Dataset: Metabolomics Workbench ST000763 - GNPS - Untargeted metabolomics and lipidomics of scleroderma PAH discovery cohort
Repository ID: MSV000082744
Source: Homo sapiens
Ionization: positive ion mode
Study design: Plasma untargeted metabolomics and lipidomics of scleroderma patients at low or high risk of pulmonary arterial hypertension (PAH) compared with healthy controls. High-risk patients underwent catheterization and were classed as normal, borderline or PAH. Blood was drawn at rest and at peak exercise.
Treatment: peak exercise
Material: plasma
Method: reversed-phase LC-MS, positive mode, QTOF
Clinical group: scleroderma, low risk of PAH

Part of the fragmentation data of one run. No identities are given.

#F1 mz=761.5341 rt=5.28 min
184.074|26 185.077|7 219.174|5 540.478|4 664.469|8 702.562|18 703.566|100 723.544|13
731.524|9 761.535|19

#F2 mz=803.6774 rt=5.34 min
184.073|100 219.174|7 350.172|16 413.268|16 568.340|15 704.518|8 723.539|12 741.516|6
772.532|7 786.507|67

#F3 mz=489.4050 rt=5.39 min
59.065|21 317.116|4 390.233|6 471.376|9 472.297|7 489.401|100

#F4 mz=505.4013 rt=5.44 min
59.063|54 393.230|3 470.363|2 503.799|3 505.400|100

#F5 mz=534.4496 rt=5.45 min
88.077|50 88.113|93 397.040|3 439.124|16 447.344|7 475.303|14 517.352|11 532.723|4
534.443|100

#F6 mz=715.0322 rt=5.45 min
184.074|8 506.494|6 518.497|2 529.481|3 531.477|5 616.156|2 655.484|4 685.486|4
685.507|4 715.039|100

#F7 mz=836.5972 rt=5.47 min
184.073|13 651.532|7 778.536|100 836.591|34

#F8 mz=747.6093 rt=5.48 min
184.074|32 689.560|100 747.606|43

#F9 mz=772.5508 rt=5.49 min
184.072|11 529.478|1 653.469|2 673.526|1 711.549|2 712.537|11 713.453|1 723.542|1
741.518|1 772.544|100

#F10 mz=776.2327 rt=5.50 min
281.053|21 355.068|41 371.101|41 429.083|21 445.121|20 503.108|15 593.456|44 717.447|36
741.196|21 776.234|100

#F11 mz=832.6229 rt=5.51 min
184.074|23 647.447|10 647.489|4 687.492|8 750.568|6 774.561|100

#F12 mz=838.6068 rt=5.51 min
184.073|10 753.519|3 780.554|100 838.607|26

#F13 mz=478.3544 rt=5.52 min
88.077|44 88.113|100 100.112|3 371.105|4 418.152|6 450.201|4

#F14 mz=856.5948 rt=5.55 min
184.074|100 578.384|20 593.399|15 633.437|63 754.534|16 755.544|37 769.559|15 796.512|17
797.516|31 798.560|54

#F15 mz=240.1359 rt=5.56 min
85.040|26 114.033|8 127.085|60 149.020|5 156.083|6 180.974|15 198.081|20 198.163|8
223.116|13 240.134|100

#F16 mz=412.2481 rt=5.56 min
55.060|2 83.088|13 100.113|82 100.136|2 156.139|3 325.192|7 325.279|4 412.245|100

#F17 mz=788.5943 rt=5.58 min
184.074|14 730.538|100 788.594|31

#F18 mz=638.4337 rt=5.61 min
88.113|20 279.116|4 335.178|5 453.124|5 509.185|20 565.248|13 621.309|94 638.425|100

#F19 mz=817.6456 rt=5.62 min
184.073|11 219.175|3 730.537|100

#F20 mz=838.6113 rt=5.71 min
184.073|12 780.552|100 838.604|26

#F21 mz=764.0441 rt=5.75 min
184.074|20 542.488|19 619.461|12 666.480|28 703.569|18 705.581|48 725.554|100 726.563|19
734.039|23 764.051|72

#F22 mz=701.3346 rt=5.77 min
86.094|8 184.075|100

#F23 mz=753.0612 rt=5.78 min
184.073|48 542.488|19 619.464|14 666.482|27 703.574|89 704.581|14 725.560|100 726.554|7
743.469|14 753.059|16

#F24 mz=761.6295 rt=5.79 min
184.073|25 703.574|100 761.622|16

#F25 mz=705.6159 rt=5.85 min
125.000|3 184.074|100 185.077|43 186.078|20 687.571|6

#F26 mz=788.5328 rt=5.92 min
184.073|13 361.275|3 502.331|3 599.506|7 603.534|100 605.512|3 647.501|55 728.520|3
729.509|4 730.596|10

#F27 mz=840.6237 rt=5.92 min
184.074|13 782.570|100

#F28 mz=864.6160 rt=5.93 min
184.074|12 604.539|4 806.569|100 864.619|25

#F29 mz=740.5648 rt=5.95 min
184.073|18 546.524|1 557.510|1 568.511|1 599.501|31 681.500|2 692.496|2 728.525|1
729.589|2 740.558|100

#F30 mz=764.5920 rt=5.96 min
184.073|13 337.274|8 579.533|4 623.503|100 706.536|17

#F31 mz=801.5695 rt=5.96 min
184.073|22 219.174|100 742.497|6 758.018|10 784.524|17

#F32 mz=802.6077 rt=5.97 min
184.073|26 219.175|37 220.177|14 597.483|6 619.469|59 743.463|65 744.555|100 785.529|7

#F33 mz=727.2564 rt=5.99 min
184.073|5 522.532|10 543.493|7 544.507|45 586.494|23 667.488|12 668.498|100 725.572|10

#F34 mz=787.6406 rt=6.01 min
184.074|30 727.582|6 729.591|100

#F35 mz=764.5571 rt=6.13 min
184.073|19 524.316|1 623.506|22 764.556|100

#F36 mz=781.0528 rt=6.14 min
184.073|100 575.502|11 597.484|34 721.485|26 722.487|11 758.572|27 759.569|15 760.577|29
761.580|10 781.057|68

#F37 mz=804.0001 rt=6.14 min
184.073|52 185.076|8 621.483|60 745.479|65 758.578|18 782.569|77 783.575|100 784.578|45

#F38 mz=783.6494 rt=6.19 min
86.098|3 125.001|9 184.074|100 185.076|41 781.072|10

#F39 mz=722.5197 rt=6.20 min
184.073|90 185.076|26 186.079|11 266.286|6 359.259|100 361.276|27 362.242|17 364.262|55
482.266|8 581.492|42

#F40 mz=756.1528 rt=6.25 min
124.999|4 184.074|100 185.078|8

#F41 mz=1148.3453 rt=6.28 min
184.073|7 597.484|5 721.480|7 758.569|80 759.571|7 780.553|100 781.562|8 808.584|4
1148.340|35

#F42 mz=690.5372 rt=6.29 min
184.073|30 549.488|15 690.542|100

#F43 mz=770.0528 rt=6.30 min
184.073|4 579.534|11 580.538|100 581.542|8 752.556|6 758.568|6 759.575|5

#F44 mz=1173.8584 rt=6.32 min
184.073|30 758.567|100 780.556|97 781.556|55 784.587|89 785.591|32 804.553|20 806.571|76
808.588|43 809.593|22

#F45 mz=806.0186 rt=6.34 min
184.074|100 622.493|8 623.500|18 747.491|35 747.575|17 781.556|6 784.586|45 785.593|83
786.588|40 803.995|7

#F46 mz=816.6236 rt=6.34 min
184.074|18 675.536|7 758.571|100

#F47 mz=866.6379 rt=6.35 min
184.073|11 808.585|100 866.635|20

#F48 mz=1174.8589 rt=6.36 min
746.572|16 758.574|39 759.574|15 780.550|30 781.552|24 784.582|94 785.588|46 806.565|74
807.571|41 1174.851|100

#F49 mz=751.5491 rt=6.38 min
360.257|4 579.535|100 610.527|19 751.541|50

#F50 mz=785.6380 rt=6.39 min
86.098|4 125.000|10 184.073|100 185.076|42 783.080|14

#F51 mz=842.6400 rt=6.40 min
184.074|12 784.585|100 842.634|21

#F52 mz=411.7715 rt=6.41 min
163.014|8 295.187|11 295.205|4 319.192|62 321.210|13 345.209|100 411.771|47

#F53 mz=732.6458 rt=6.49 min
125.001|6 184.073|100 185.076|39 714.600|10 730.273|4

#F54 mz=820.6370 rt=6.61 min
184.073|99 185.077|19 186.077|6 679.559|4 761.586|19 762.591|100 782.566|5

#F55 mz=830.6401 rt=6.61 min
184.073|55 185.076|7 647.501|20 743.574|14 771.472|9 771.497|15 772.584|100 782.594|4
812.671|7 830.646|50

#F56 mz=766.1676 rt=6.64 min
184.073|76 186.075|5 577.525|6 580.547|5 581.534|5 625.519|100 707.495|11 760.587|26
764.128|4

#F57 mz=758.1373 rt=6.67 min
184.073|100 185.077|3

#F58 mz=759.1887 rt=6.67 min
184.073|100 185.076|13

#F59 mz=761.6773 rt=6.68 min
86.098|4 125.000|10 184.073|100 184.962|5 185.076|39 497.344|4 759.159|15

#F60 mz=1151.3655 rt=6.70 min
184.071|6 599.500|6 723.484|6 723.511|4 760.583|70 761.589|8 782.565|100 783.573|4
1151.360|60

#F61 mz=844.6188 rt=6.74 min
184.073|18 761.586|6 786.600|100 844.625|69

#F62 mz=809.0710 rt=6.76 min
146.980|4 184.074|100 603.519|6 603.546|7 625.515|36 749.512|44 750.505|5 786.607|6
788.618|6 809.070|7

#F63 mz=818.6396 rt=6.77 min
184.073|88 578.520|4 677.542|6 759.522|3 760.587|100 810.601|22

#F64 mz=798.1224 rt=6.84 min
184.072|41 185.077|4 502.328|5 625.515|13 626.519|5 749.500|16 750.517|9 786.597|100
787.602|93 788.604|3

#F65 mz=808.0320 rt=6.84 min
146.983|4 184.073|57 185.077|7 603.539|5 625.514|22 749.507|26 786.597|78 787.607|100
788.608|54

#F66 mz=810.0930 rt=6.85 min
184.074|100 808.582|3

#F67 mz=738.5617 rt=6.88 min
203.180|4 269.225|3 280.299|5 293.282|5 361.275|100 378.277|63 452.312|3 484.284|9
597.523|37 720.537|5

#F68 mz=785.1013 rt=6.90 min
125.000|4 184.073|100 185.076|7 760.582|7 761.585|11 782.568|13 783.570|11

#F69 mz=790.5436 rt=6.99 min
184.074|38 185.077|12 186.078|11 605.550|99 627.534|6 649.517|46 731.491|6 746.607|5
747.493|30 790.532|100

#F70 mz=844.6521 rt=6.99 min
184.074|13 786.601|100 844.643|34

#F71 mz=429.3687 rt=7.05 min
137.096|3 165.091|17 175.112|4 189.133|3 219.141|6 264.269|3 275.206|3 390.294|6
399.295|15 429.372|100

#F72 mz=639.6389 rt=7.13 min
88.113|42 264.265|27 283.264|32 284.266|21 311.295|22 312.296|16 534.522|100 540.546|10
552.537|53 639.642|24

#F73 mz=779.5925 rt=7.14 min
385.274|7 386.277|13 387.282|16 388.279|9 389.305|37 390.279|19 390.308|49 391.281|16
637.547|9 638.560|100

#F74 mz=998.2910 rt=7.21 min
281.049|8 341.016|6 355.071|19 371.103|14 415.055|2 429.092|11 445.121|12 503.109|7
963.258|10 998.283|100

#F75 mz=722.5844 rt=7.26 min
579.536|10 580.539|15 581.541|100

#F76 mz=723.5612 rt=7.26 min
580.537|26 581.542|22 582.543|100 723.565|71

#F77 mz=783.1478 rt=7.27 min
125.001|9 184.074|100 185.075|22 641.550|28 780.552|9

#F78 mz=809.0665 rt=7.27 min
146.980|14 184.071|87 624.555|29 625.573|100 625.624|8 667.562|12 721.547|12 748.569|25
749.537|11 749.564|69

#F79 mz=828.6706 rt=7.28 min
184.074|24 346.344|7 385.273|100 444.325|61 687.570|30 729.559|26 769.482|12 770.608|42
810.585|6 825.941|7

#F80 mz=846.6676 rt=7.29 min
184.073|13 788.615|100

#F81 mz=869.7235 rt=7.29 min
184.073|18 811.667|100 869.717|16

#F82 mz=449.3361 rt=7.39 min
59.063|26 162.946|9 222.018|4 250.254|8 264.276|4 410.305|11 419.312|100 419.811|8
449.340|44

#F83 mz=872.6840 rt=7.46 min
184.074|14 814.630|100

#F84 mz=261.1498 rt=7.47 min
98.976|100 99.015|20 99.982|26 140.001|64 141.009|28 158.997|35 159.030|31 159.996|17
160.005|20 201.065|30

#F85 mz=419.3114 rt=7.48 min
57.072|5 88.114|4 149.023|15 162.945|8 275.160|4 336.192|5 336.252|5 363.167|8
410.306|29 419.310|100

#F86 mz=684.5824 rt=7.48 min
149.135|4 227.175|3 269.225|4 293.228|5 311.239|10 339.290|100 385.276|17 580.529|4
649.516|25 667.527|23

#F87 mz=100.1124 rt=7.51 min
53.043|4 55.058|100 83.088|82 100.115|65

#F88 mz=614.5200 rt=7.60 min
83.090|3 100.112|23 281.028|2 295.026|2 429.229|4 521.260|3 558.391|2 563.339|11
579.382|9 614.519|100

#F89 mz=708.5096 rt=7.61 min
415.111|3 439.205|3 495.264|19 551.330|25 551.357|4 607.391|30 663.452|57 663.496|3
667.242|22 708.510|100

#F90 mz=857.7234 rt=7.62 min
184.073|21 758.574|5 774.538|4 799.670|100 813.693|4

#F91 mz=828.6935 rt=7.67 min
184.074|41 264.267|7 629.602|7 630.609|22 647.622|14 648.626|53 666.642|56 768.528|14
770.605|11 810.673|100

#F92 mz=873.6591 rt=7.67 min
184.073|16 185.076|3 814.685|11 815.691|100 843.653|3 873.655|58

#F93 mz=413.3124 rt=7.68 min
100.109|3 101.116|1 162.949|17 184.073|3 250.252|1 264.269|13 301.137|2 378.308|3
404.307|28 413.311|100

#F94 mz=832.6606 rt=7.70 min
184.075|6 447.339|2 612.607|4 630.623|3 670.626|4 691.599|2 773.510|3 774.637|33
803.119|5 832.655|100

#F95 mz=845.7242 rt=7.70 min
184.074|18 787.668|100 845.716|23

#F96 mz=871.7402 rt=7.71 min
184.073|17 813.684|100 871.736|15

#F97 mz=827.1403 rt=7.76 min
184.073|33 185.078|6 186.078|2 612.607|2 628.605|2 630.623|2 646.611|3 808.671|8
809.655|2 827.137|100

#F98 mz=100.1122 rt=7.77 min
53.042|5 55.058|100 83.088|65 100.115|64

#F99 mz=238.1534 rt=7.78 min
84.081|47 85.043|9 95.026|5 112.053|13 137.025|9 137.038|6 154.101|3 196.144|28
238.152|100

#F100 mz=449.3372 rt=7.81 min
59.063|52 88.115|2 226.052|6 350.346|8 419.337|6 449.337|100

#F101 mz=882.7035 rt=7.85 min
184.073|9 464.339|7 824.651|100 882.702|22

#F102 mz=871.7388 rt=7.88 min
184.073|16 813.682|100 871.734|20

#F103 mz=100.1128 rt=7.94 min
53.043|5 55.058|100 83.088|73 100.114|63

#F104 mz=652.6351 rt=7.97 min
59.063|13 337.277|3 355.280|8 379.284|6 435.348|4 575.519|4 576.567|2 617.550|7
634.622|7 652.633|100

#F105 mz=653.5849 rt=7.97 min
59.062|29 263.243|6 355.284|13 356.296|9 576.510|11 618.555|4 635.639|5 636.395|12
651.558|4 653.576|100

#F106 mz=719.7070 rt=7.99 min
236.237|12 262.252|6 264.267|4 321.208|10 572.575|3 584.572|7 602.587|100 620.594|34
659.496|12 719.702|24

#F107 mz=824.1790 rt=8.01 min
640.601|64 641.601|11 764.590|100 765.596|20 824.168|9

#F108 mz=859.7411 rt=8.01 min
184.074|18 801.682|100

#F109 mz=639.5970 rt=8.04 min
338.278|3 339.290|31 340.293|37 341.307|3 342.309|4 604.539|100 622.549|7

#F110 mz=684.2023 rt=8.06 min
207.035|3 221.084|5 266.996|3 281.050|3 295.102|2 341.020|15 355.067|10 429.091|26
563.071|2 684.204|100

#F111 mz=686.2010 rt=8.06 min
281.048|4 341.019|10 342.023|5 343.014|11 355.065|4 357.060|8 429.086|11 430.094|7
431.085|19 686.202|100

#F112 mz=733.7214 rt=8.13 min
88.114|23 184.074|17 264.271|14 610.594|13 616.604|76 628.601|51 634.590|10 634.613|35
646.607|20 733.724|100

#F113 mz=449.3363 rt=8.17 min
59.064|77 350.347|19 366.177|3 366.201|3 410.332|12 410.352|3 419.346|26 428.227|2
428.826|2 449.338|100

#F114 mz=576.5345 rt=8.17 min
100.111|5 133.084|5 277.214|11 559.368|4 559.390|5 559.522|16 576.541|100

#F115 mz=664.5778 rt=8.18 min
264.269|19 337.272|15 339.289|50 341.305|10 365.307|25 367.320|16 628.593|13 629.551|100
646.616|69 647.557|25

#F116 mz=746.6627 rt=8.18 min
100.113|16 184.073|100 262.258|26 282.278|13 327.297|12 605.546|11 611.596|22 628.603|27
629.609|83 746.665|47

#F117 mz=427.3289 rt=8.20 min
100.114|3 101.119|2 118.918|1 162.947|16 184.075|2 222.018|6 264.268|9 295.205|3
418.323|33 427.329|100

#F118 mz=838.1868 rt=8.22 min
654.615|60 655.618|13 778.607|100 779.611|33 838.184|26
